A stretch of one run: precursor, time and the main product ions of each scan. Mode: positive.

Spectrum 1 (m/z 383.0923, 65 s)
114.0921   77; 127.0410   92
166.1914   60; 185.0420   999
220.0733   102; 221.0447   326
221.0815   309; 239.0459   88
247.2892   68; 267.0426   134

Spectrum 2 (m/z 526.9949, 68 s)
132.9976   76; 148.9906   762
149.9956   53; 164.9855   542
165.9911   47; 274.9917   999
275.9940   113; 276.9879   76

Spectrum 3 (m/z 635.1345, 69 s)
148.9908   576; 161.9967   46
164.1869   48; 164.9854   450
185.0432   54; 257.1474   53
274.9912   754; 275.9969   75
383.1310   999; 384.1403   228
385.9963   50

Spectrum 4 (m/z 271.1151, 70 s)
81.0710   43; 84.9610   161
86.0980   39; 96.0457   162
99.0818   69; 107.0870   55
114.0916   999; 121.0669   47
123.0453   61; 123.0815   46
163.1145   49; 165.0918   44
167.0719   58; 181.0862   48
183.9745   54; 201.9871   51
205.0710   78; 235.1355   47
248.9034   79

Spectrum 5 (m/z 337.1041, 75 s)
84.9609   999; 86.0975   698
95.0576   446; 129.1041   743
151.1641   527; 153.0927   580
166.0881   587; 201.9860   623
239.0473   577; 281.1011   747
321.1362   652

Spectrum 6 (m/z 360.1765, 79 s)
85.0297   77; 88.8692   37
97.0295   39; 102.0917   999
103.0958   51; 111.1517   40
123.1185   261; 145.0501   47
155.0722   51; 155.9779   38
163.0760   62; 165.1316   39
181.0512   72; 194.0958   38
202.0616   58; 203.1061   53
338.8567   55

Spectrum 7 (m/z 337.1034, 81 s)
139.0402   718; 184.1717   999

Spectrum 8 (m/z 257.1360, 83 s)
81.0711   32; 84.0456   37
85.0660   32; 93.0713   33
95.0499   82; 95.0866   95
99.0451   94; 101.0607   44
107.0870   41; 109.0662   49
111.0816   42; 119.0863   34
123.0821   39; 135.0816   44
137.0975   37; 139.0767   44
141.0922   42; 151.0766   50
151.1132   44; 153.0921   42
167.0723   38; 181.0515   48
200.9219   54; 213.0450   32
239.0953   33; 239.1287   55
241.1105   41; 257.1363   999

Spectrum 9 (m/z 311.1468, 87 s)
84.0818   58; 85.0298   108
85.1027   48; 86.0973   49
89.0611   69; 91.0555   82
95.0504   68; 117.9964   54
139.0406   255; 151.0388   999
169.0521   95; 181.0509   66
239.0445   88; 253.0193   58
267.1234   118; 293.1394   101
295.1567   64

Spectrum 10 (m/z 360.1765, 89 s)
84.0821   56; 85.0298   86
86.0978   239; 99.0458   66
102.0918   625; 123.0451   64
123.1184   84; 132.1572   56
137.0611   89; 163.0774   225
181.0497   999; 181.0883   59
242.1149   79; 276.8001   66

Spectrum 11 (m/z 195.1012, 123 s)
81.0706   357; 89.0611   384
93.0703   492; 95.0497   651
95.0870   350; 99.0445   433
107.0495   360; 107.0859   539
109.0652   516; 109.1014   364
119.0858   341; 121.0651   318
123.0806   366; 125.0601   277
133.1029   364; 135.0442   418
135.0805   980; 137.0597   442
137.0961   704; 147.0460   520
149.0962   539; 151.0392   540
151.0757   338; 153.0909   386
177.0908   371; 179.0704   447
179.1091   322; 195.1039   999

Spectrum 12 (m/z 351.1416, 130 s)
83.0505   5; 86.0978   15
95.0505   15; 97.0660   7
99.0456   17; 105.0713   6
107.0499   10; 107.0865   5
109.0658   7; 123.0451   8
123.0821   16; 125.0612   6
125.0975   6; 127.0769   5
129.1035   7; 135.0818   7
136.0772   15; 159.1141   12
181.0518   15; 187.1106   7
230.1430   6; 250.0810   6
293.1398   5; 333.1741   6
335.1505   6; 335.1867   6
351.1409   999

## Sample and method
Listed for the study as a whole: Homo sapiens, environmental samples
Instrument: Orbitrap (Q-Exactive)
Preparation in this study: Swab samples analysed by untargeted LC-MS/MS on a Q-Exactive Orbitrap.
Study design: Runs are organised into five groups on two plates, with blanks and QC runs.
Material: swab
